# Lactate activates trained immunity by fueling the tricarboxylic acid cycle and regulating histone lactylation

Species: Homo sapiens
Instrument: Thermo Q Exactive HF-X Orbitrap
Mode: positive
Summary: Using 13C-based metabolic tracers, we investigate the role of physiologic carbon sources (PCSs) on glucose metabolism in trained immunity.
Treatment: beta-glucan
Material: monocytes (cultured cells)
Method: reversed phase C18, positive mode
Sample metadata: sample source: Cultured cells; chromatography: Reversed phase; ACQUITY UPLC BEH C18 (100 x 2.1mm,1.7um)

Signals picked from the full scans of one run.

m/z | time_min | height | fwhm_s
262.1470 | 5.47 | 4.5e4 | 3
196.1334 | 5.47 | 4.2e4 | 4
276.1228 | 5.47 | 3.6e4 | 5
326.7091 | 5.47 | 2.8e4 | 4
318.1959 | 5.47 | 2.3e4 | 4
335.2223 | 5.47 | 2.2e4 | 4
225.1123 | 5.47 | 1.9e4 | 12
165.0912 | 5.48 | 9.3e4 | 3
187.0650 | 5.48 | 2.8e4 | 4
291.1450 | 5.49 | 1.4e5 | 20
368.7195 | 5.49 | 1.8e4 | 4
159.9693 | 5.49 | 1.7e4 | 13
314.1418 | 5.49 | 1.7e4 | 5
260.0950 | 5.49 | 1.7e4 | 7
377.2329 | 5.50 | 2.4e4 | 4
305.1527 | 5.51 | 7.0e4 | 4
209.1173 | 5.51 | 2.3e4 | 19
293.1606 | 5.53 | 1.7e5 | 7
184.1334 | 5.53 | 5.0e4 | 4
191.1068 | 5.53 | 4.6e4 | 11
249.1095 | 5.53 | 2.6e4 | 6
181.0837 | 5.53 | 2.2e4 | 4
365.1196 | 5.54 | 4.8e4 | 4
319.1649 | 5.54 | 2.1e4 | 3
309.1554 | 5.55 | 3.1e5 | 5
331.1373 | 5.55 | 2.5e4 | 5
229.1409 | 5.57 | 1.1e5 | 22
207.1592 | 5.57 | 9.5e4 | 18
198.1126 | 5.57 | 4.8e4 | 8
227.1278 | 5.57 | 2.7e4 | 10
245.1383 | 5.57 | 2.4e4 | 6
165.0911 | 5.57 | 1.2e5 | 5
252.2168 | 5.57 | 4.2e4 | 18
183.1017 | 5.57 | 4.0e4 | 7
205.0836 | 5.57 | 2.7e4 | 4
251.1852 | 5.57 | 2.5e4 | 9
225.0185 | 5.57 | 2.3e4 | 4
223.1078 | 5.57 | 2.0e4 | 5
179.9607 | 5.57 | 1.7e4 | 4
325.1867 | 5.59 | 5.0e4 | 8
186.1490 | 5.59 | 4.5e4 | 5
357.2353 | 5.59 | 2.9e4 | 4
340.2087 | 5.59 | 2.5e4 | 3
348.7221 | 5.59 | 2.2e4 | 3
345.1959 | 5.59 | 1.8e4 | 14
159.9692 | 5.59 | 1.8e4 | 5
319.1285 | 5.59 | 1.7e4 | 4
374.1688 | 5.59 | 1.7e4 | 4
273.1668 | 5.59 | 1.6e4 | 8
209.1285 | 5.60 | 1.2e5 | 4
248.1314 | 5.60 | 6.9e4 | 4
270.1811 | 5.60 | 1.9e4 | 3
299.1486 | 5.61 | 1.2e5 | 4
321.1305 | 5.61 | 1.1e5 | 4
165.0758 | 5.61 | 5.0e4 | 4
373.5689 | 5.61 | 4.6e4 | 5
344.2064 | 5.61 | 4.0e4 | 4
399.2459 | 5.61 | 2.4e4 | 4
195.0993 | 5.62 | 3.1e4 | 4
204.1054 | 5.63 | 2.4e4 | 4
194.1541 | 5.63 | 1.7e4 | 6
286.2010 | 5.64 | 3.3e4 | 6
227.1278 | 5.64 | 2.5e4 | 10
161.0962 | 5.65 | 6.6e4 | 133
304.6281 | 5.65 | 2.7e4 | 4
185.1150 | 5.66 | 6.0e4 | 5
163.1330 | 5.66 | 4.5e4 | 5
392.2540 | 5.67 | 4.5e4 | 4
301.1179 | 5.67 | 2.0e4 | 6
183.0782 | 5.68 | 1.9e5 | 3
209.1285 | 5.68 | 1.6e5 | 4
295.1108 | 5.68 | 9.9e4 | 11
155.0468 | 5.68 | 3.1e4 | 3
272.1504 | 5.68 | 2.2e4 | 3
280.2017 | 5.68 | 1.9e4 | 3
159.9692 | 5.68 | 1.7e4 | 6
152.0166 | 5.69 | 4.0e4 | 5
379.2484 | 5.69 | 1.9e4 | 5
370.7352 | 5.69 | 1.8e4 | 5
215.1279 | 5.71 | 3.1e4 | 17
228.1495 | 5.72 | 1.0e5 | 4
223.1305 | 5.72 | 3.1e4 | 6
209.1173 | 5.72 | 2.1e4 | 7
231.1419 | 5.74 | 1.6e5 | 4
185.1365 | 5.74 | 1.1e5 | 4
210.1126 | 5.74 | 2.9e4 | 10
298.2010 | 5.74 | 1.7e4 | 4
182.1177 | 5.76 | 3.0e5 | 4
203.1102 | 5.76 | 1.8e5 | 4
265.0695 | 5.76 | 1.0e5 | 4
250.1048 | 5.76 | 2.1e4 | 7
181.0713 | 5.77 | 2.5e5 | 12
244.1907 | 5.77 | 1.7e5 | 4
202.1440 | 5.77 | 1.1e5 | 8
233.0785 | 5.77 | 3.3e4 | 4
254.1902 | 5.77 | 2.4e4 | 14
213.1098 | 5.77 | 2.2e4 | 4
260.0950 | 5.77 | 2.2e4 | 7
247.2016 | 5.77 | 1.8e4 | 5
158.1541 | 5.80 | 2.0e5 | 5
296.1313 | 5.80 | 5.2e4 | 4
189.0375 | 5.80 | 4.7e4 | 11
164.0602 | 5.80 | 3.5e4 | 11
199.1807 | 5.80 | 2.8e4 | 7
242.1863 | 5.80 | 2.1e4 | 4
296.1942 | 5.80 | 1.8e4 | 4
211.0942 | 5.81 | 2.2e5 | 5
330.2272 | 5.81 | 1.4e5 | 5
203.1280 | 5.81 | 1.4e5 | 5
171.1017 | 5.81 | 1.1e5 | 5
174.1854 | 5.81 | 1.0e5 | 5
189.1123 | 5.81 | 9.9e4 | 5
217.1435 | 5.81 | 7.3e4 | 5
276.1705 | 5.81 | 6.7e4 | 3
206.1388 | 5.81 | 6.3e4 | 5
185.1174 | 5.81 | 5.2e4 | 7
274.0497 | 5.81 | 3.7e4 | 3
207.1017 | 5.81 | 2.3e4 | 29
216.1020 | 5.82 | 1.9e5 | 4
361.1391 | 5.82 | 9.3e4 | 4
201.1123 | 5.82 | 3.8e4 | 5
279.1451 | 5.82 | 3.7e4 | 4
198.1491 | 5.82 | 3.2e4 | 5
191.1067 | 5.82 | 2.4e4 | 12
190.0865 | 5.87 | 1.3e5 | 5
169.0861 | 5.87 | 7.7e4 | 5
274.1947 | 5.87 | 4.9e4 | 4
299.1963 | 5.87 | 2.4e4 | 7
239.1279 | 5.87 | 2.0e4 | 7
244.1907 | 5.88 | 2.8e5 | 4
247.2095 | 5.88 | 7.4e4 | 4
169.1223 | 5.88 | 3.1e4 | 22
229.1911 | 5.88 | 2.1e4 | 4
190.1440 | 5.88 | 2.1e4 | 5
217.0473 | 5.90 | 2.4e5 | 4
172.1334 | 5.90 | 1.7e5 | 5
227.1254 | 5.90 | 1.6e5 | 5
195.0654 | 5.90 | 1.3e5 | 4
195.0994 | 5.90 | 9.1e4 | 5
309.1556 | 5.90 | 6.4e4 | 11
187.1331 | 5.90 | 3.6e4 | 5
258.0549 | 5.90 | 3.0e4 | 4
173.1174 | 5.90 | 2.5e4 | 5
340.2593 | 5.90 | 2.1e4 | 5
306.2637 | 5.91 | 5.3e4 | 5
207.0993 | 5.91 | 2.2e4 | 5
153.0409 | 5.91 | 1.9e4 | 12
234.2064 | 5.92 | 1.9e5 | 3
250.1471 | 5.92 | 5.1e4 | 3
291.1450 | 5.92 | 4.7e4 | 7
310.2011 | 5.92 | 4.1e4 | 5
223.1306 | 5.92 | 3.2e4 | 5
221.1173 | 5.92 | 2.1e4 | 20
321.1305 | 5.92 | 1.8e4 | 5
164.0706 | 5.92 | 1.8e4 | 5
286.2011 | 5.94 | 9.3e4 | 3
255.0651 | 5.94 | 5.4e4 | 4
373.2330 | 5.94 | 4.8e4 | 4
192.1749 | 5.95 | 9.7e4 | 8
179.1068 | 5.95 | 4.3e4 | 154
281.1494 | 5.95 | 2.9e4 | 5
194.0670 | 5.95 | 2.4e4 | 3
302.1418 | 5.95 | 1.9e4 | 4
288.2532 | 5.96 | 1.6e4 | 6
310.6640 | 5.97 | 4.7e4 | 5
211.1330 | 5.97 | 3.8e4 | 24
330.2272 | 5.97 | 3.7e4 | 4
265.1437 | 5.97 | 2.0e4 | 46
318.2272 | 5.97 | 2.9e4 | 4
197.1150 | 5.99 | 1.9e4 | 4
380.2154 | 6.00 | 2.7e5 | 3
227.1391 | 6.00 | 1.3e5 | 3
245.1860 | 6.00 | 8.8e4 | 4
340.2228 | 6.00 | 5.7e4 | 3
183.1017 | 6.00 | 2.2e4 | 10
223.1329 | 6.00 | 1.9e4 | 13
293.1607 | 6.01 | 1.9e5 | 16
278.2325 | 6.01 | 1.9e4 | 3
301.1181 | 6.02 | 2.8e4 | 7
315.1425 | 6.02 | 2.4e4 | 16
333.1441 | 6.02 | 1.8e4 | 6
209.1174 | 6.03 | 2.9e4 | 27
221.1173 | 6.03 | 2.1e4 | 22
242.1750 | 6.04 | 4.5e4 | 4
213.1122 | 6.04 | 3.2e4 | 5
191.1068 | 6.04 | 2.8e4 | 13
228.1495 | 6.05 | 9.1e4 | 3
211.0942 | 6.05 | 3.6e4 | 5
189.1122 | 6.05 | 2.6e4 | 5
256.1807 | 6.05 | 1.7e4 | 3
186.1490 | 6.07 | 1.9e5 | 6
172.1333 | 6.07 | 1.5e5 | 8
240.1569 | 6.07 | 1.2e5 | 6
263.2328 | 6.07 | 5.1e4 | 7
207.1129 | 6.07 | 1.8e4 | 5
227.1279 | 6.08 | 3.4e4 | 6
307.1762 | 6.08 | 3.0e4 | 6
295.1762 | 6.09 | 3.3e4 | 6
205.1224 | 6.09 | 2.8e4 | 40
197.1174 | 6.09 | 2.5e4 | 27
183.1016 | 6.10 | 2.7e4 | 3
218.1176 | 6.10 | 2.5e4 | 4
195.0994 | 6.12 | 4.4e4 | 4
197.1174 | 6.12 | 3.2e4 | 4
196.0970 | 6.12 | 2.0e4 | 123
219.1017 | 6.13 | 2.2e4 | 9
168.0655 | 6.13 | 2.0e4 | 4
310.2011 | 6.14 | 1.3e5 | 4
237.1123 | 6.14 | 3.9e4 | 4
277.1044 | 6.14 | 2.6e4 | 4
255.1230 | 6.14 | 2.3e4 | 3
167.0704 | 6.14 | 2.2e4 | 8
272.1491 | 6.14 | 2.1e4 | 4
177.0911 | 6.14 | 2.0e4 | 21
356.2176 | 6.14 | 1.7e4 | 4
246.1125 | 6.15 | 6.7e4 | 5
290.1419 | 6.15 | 3.2e4 | 4
352.1574 | 6.16 | 3.3e4 | 3
261.0863 | 6.16 | 2.9e4 | 9
168.0655 | 6.16 | 2.5e4 | 2
241.1910 | 6.16 | 2.4e4 | 3
206.0945 | 6.16 | 2.2e4 | 9
198.1491 | 6.17 | 1.9e5 | 4
216.1595 | 6.17 | 7.1e4 | 4
238.1412 | 6.17 | 4.8e4 | 4
347.1712 | 6.17 | 1.7e4 | 8
299.1490 | 6.17 | 1.7e4 | 7
172.1081 | 6.17 | 1.7e4 | 309
223.1329 | 6.18 | 2.2e4 | 9
291.1854 | 6.19 | 1.8e4 | 9
309.1807 | 6.20 | 1.9e4 | 12
326.1959 | 6.20 | 1.8e4 | 5
288.2168 | 6.21 | 1.9e5 | 4
286.9580 | 6.21 | 2.5e4 | 4
245.1384 | 6.21 | 1.9e4 | 5
331.1762 | 6.22 | 9.8e4 | 6
266.1420 | 6.22 | 3.4e4 | 3
284.9610 | 6.22 | 2.0e4 | 4
200.1647 | 6.23 | 3.2e5 | 4
212.1283 | 6.23 | 1.2e5 | 6
153.0912 | 6.23 | 1.1e5 | 5
222.1465 | 6.23 | 7.7e4 | 4
254.1726 | 6.23 | 7.7e4 | 4
193.0838 | 6.23 | 7.6e4 | 5
310.2375 | 6.23 | 4.6e4 | 6
237.1673 | 6.23 | 4.1e4 | 37
308.0909 | 6.23 | 3.7e4 | 4
231.1704 | 6.23 | 3.0e4 | 16
245.2224 | 6.23 | 2.6e4 | 5
215.1471 | 6.23 | 2.3e4 | 6
171.1017 | 6.25 | 4.4e4 | 5
197.1174 | 6.25 | 2.3e4 | 62
393.7232 | 6.25 | 1.8e4 | 5
278.1749 | 6.26 | 2.7e5 | 4
315.1337 | 6.26 | 3.3e4 | 4
229.1435 | 6.29 | 5.6e4 | 7
183.1017 | 6.29 | 4.7e4 | 3
223.1330 | 6.29 | 2.7e4 | 5
287.2150 | 6.29 | 2.6e4 | 4
309.2269 | 6.29 | 2.4e4 | 8
269.1354 | 6.29 | 2.0e4 | 7
159.9690 | 6.29 | 1.6e4 | 3
183.0994 | 6.31 | 1.4e5 | 3
376.2017 | 6.31 | 7.0e4 | 6
261.0419 | 6.31 | 2.8e4 | 3
202.1803 | 6.31 | 2.1e4 | 4
263.0801 | 6.31 | 1.7e4 | 3
264.0653 | 6.31 | 1.7e4 | 3
229.1547 | 6.32 | 4.4e4 | 4
225.0429 | 6.32 | 2.7e4 | 13
283.1624 | 6.32 | 1.7e4 | 4
246.1126 | 6.32 | 1.7e4 | 3
181.9731 | 6.34 | 5.0e4 | 9
209.1149 | 6.35 | 1.9e5 | 7
213.9992 | 6.35 | 8.9e4 | 9
154.1228 | 6.35 | 3.7e4 | 14
375.1945 | 6.35 | 3.3e4 | 4
271.0599 | 6.35 | 2.4e4 | 4
235.9810 | 6.35 | 2.3e4 | 9
219.0475 | 6.36 | 1.2e5 | 4
236.0740 | 6.36 | 3.4e4 | 4
363.2024 | 6.36 | 3.4e4 | 9
256.2019 | 6.36 | 3.2e4 | 4
310.2097 | 6.36 | 2.5e4 | 4
241.0293 | 6.36 | 2.2e4 | 4
172.0969 | 6.36 | 1.7e4 | 141
178.0995 | 6.37 | 9.7e4 | 4
180.0965 | 6.37 | 3.1e4 | 4
199.1330 | 6.37 | 2.7e4 | 13
223.1328 | 6.37 | 2.7e4 | 3
213.1962 | 6.37 | 2.4e4 | 4
303.1336 | 6.37 | 2.3e4 | 4
155.1068 | 6.38 | 3.1e5 | 4
195.0994 | 6.38 | 1.1e5 | 4
221.1149 | 6.38 | 2.3e4 | 5
260.1855 | 6.39 | 1.8e4 | 6
308.2218 | 6.40 | 4.3e4 | 5
315.1337 | 6.40 | 3.6e4 | 4
220.1333 | 6.41 | 2.5e4 | 4
191.1068 | 6.43 | 6.5e4 | 9
243.2067 | 6.43 | 6.4e4 | 4
212.1646 | 6.43 | 5.0e4 | 7
228.1595 | 6.43 | 3.9e4 | 5
210.1490 | 6.43 | 3.4e4 | 5
237.1486 | 6.43 | 3.2e4 | 15
231.0991 | 6.43 | 3.0e4 | 4
265.1884 | 6.43 | 2.7e4 | 4
205.1224 | 6.43 | 2.7e4 | 15
225.1486 | 6.43 | 2.2e4 | 31
251.1250 | 6.43 | 1.7e4 | 17
219.1017 | 6.43 | 1.6e4 | 6
298.1469 | 6.44 | 3.9e4 | 4
225.1097 | 6.44 | 3.5e4 | 5
203.1280 | 6.44 | 3.2e4 | 5
217.1436 | 6.44 | 3.0e4 | 5
254.1386 | 6.44 | 2.9e4 | 5
251.0848 | 6.47 | 8.3e4 | 6
294.0905 | 6.47 | 4.0e4 | 6
193.1225 | 6.47 | 3.5e4 | 82
314.1418 | 6.47 | 1.7e4 | 4
172.1697 | 6.50 | 2.2e5 | 3
181.1224 | 6.50 | 1.3e5 | 4
288.2531 | 6.50 | 2.2e4 | 5
253.1438 | 6.50 | 2.1e4 | 8
188.1646 | 6.50 | 2.0e4 | 3
216.1595 | 6.52 | 3.9e4 | 5
267.2065 | 6.52 | 3.6e4 | 4
356.2428 | 6.52 | 2.0e4 | 4
214.1439 | 6.52 | 1.7e4 | 6
347.1711 | 6.53 | 2.1e5 | 5
369.1530 | 6.53 | 2.5e4 | 4
166.1122 | 6.53 | 2.4e4 | 11
224.0919 | 6.53 | 1.6e4 | 4
293.1606 | 6.54 | 1.7e5 | 5
315.1424 | 6.54 | 2.4e4 | 5
152.1071 | 6.54 | 2.0e4 | 8
356.1068 | 6.55 | 2.4e4 | 4
283.1510 | 6.55 | 2.1e4 | 11
183.1358 | 6.57 | 2.7e5 | 4
347.2214 | 6.57 | 3.5e4 | 4
197.1150 | 6.57 | 2.5e4 | 16
181.0860 | 6.57 | 1.9e4 | 14
333.6561 | 6.57 | 1.7e4 | 4
300.1803 | 6.57 | 1.6e4 | 6
345.2057 | 6.58 | 3.4e4 | 3
255.0078 | 6.59 | 3.5e4 | 6
276.9897 | 6.59 | 3.1e4 | 5
166.9850 | 6.59 | 2.3e4 | 89
159.9693 | 6.59 | 1.7e4 | 19
335.2213 | 6.60 | 8.7e4 | 4
253.1045 | 6.60 | 6.5e4 | 4
231.1227 | 6.60 | 3.7e4 | 4
213.1123 | 6.60 | 2.3e4 | 5
227.1253 | 6.62 | 2.2e4 | 6
205.1436 | 6.62 | 1.7e4 | 3
214.0898 | 6.63 | 8.5e4 | 4
183.1017 | 6.63 | 3.0e4 | 14
213.1024 | 6.63 | 3.2e4 | 4
189.1422 | 6.64 | 2.0e4 | 3
356.2428 | 6.64 | 1.9e4 | 5
212.0200 | 6.64 | 1.8e4 | 2
210.1126 | 6.65 | 3.3e4 | 7
182.1177 | 6.65 | 2.6e4 | 6
250.1439 | 6.65 | 2.5e4 | 8
315.1337 | 6.65 | 2.4e4 | 6
237.1124 | 6.65 | 1.7e4 | 6
211.1330 | 6.66 | 4.9e4 | 24
189.0911 | 6.66 | 2.0e4 | 6
203.1279 | 6.68 | 2.8e5 | 4
225.1097 | 6.68 | 2.4e5 | 4
217.1435 | 6.68 | 9.5e4 | 4
157.1224 | 6.68 | 8.4e4 | 9
163.0754 | 6.69 | 2.1e5 | 4
193.1225 | 6.69 | 1.9e5 | 6
175.1119 | 6.69 | 9.4e4 | 7
233.1147 | 6.69 | 7.5e4 | 6
312.2166 | 6.69 | 6.1e4 | 4
182.9025 | 6.69 | 5.2e4 | 223
239.1278 | 6.69 | 4.0e4 | 4
325.1867 | 6.69 | 1.7e4 | 6
251.1390 | 6.69 | 1.7e4 | 4
325.2482 | 6.71 | 8.9e4 | 3
347.2300 | 6.71 | 4.0e4 | 3
328.2479 | 6.71 | 3.8e4 | 8
353.2318 | 6.71 | 3.1e4 | 5
195.0653 | 6.71 | 2.6e4 | 13
323.0910 | 6.71 | 2.3e4 | 6
181.0860 | 6.71 | 1.9e4 | 21
230.1750 | 6.73 | 1.9e5 | 5
252.1568 | 6.73 | 1.0e5 | 6
309.1918 | 6.73 | 9.6e4 | 6
331.2047 | 6.74 | 5.4e4 | 4
234.1521 | 6.74 | 2.1e4 | 3
285.1231 | 6.75 | 2.1e4 | 3
241.1408 | 6.76 | 1.8e5 | 5
187.1330 | 6.76 | 1.0e5 | 5
209.1149 | 6.76 | 7.6e4 | 5
201.1487 | 6.76 | 6.8e4 | 5
169.1224 | 6.76 | 5.9e4 | 107
207.1381 | 6.76 | 3.9e4 | 43
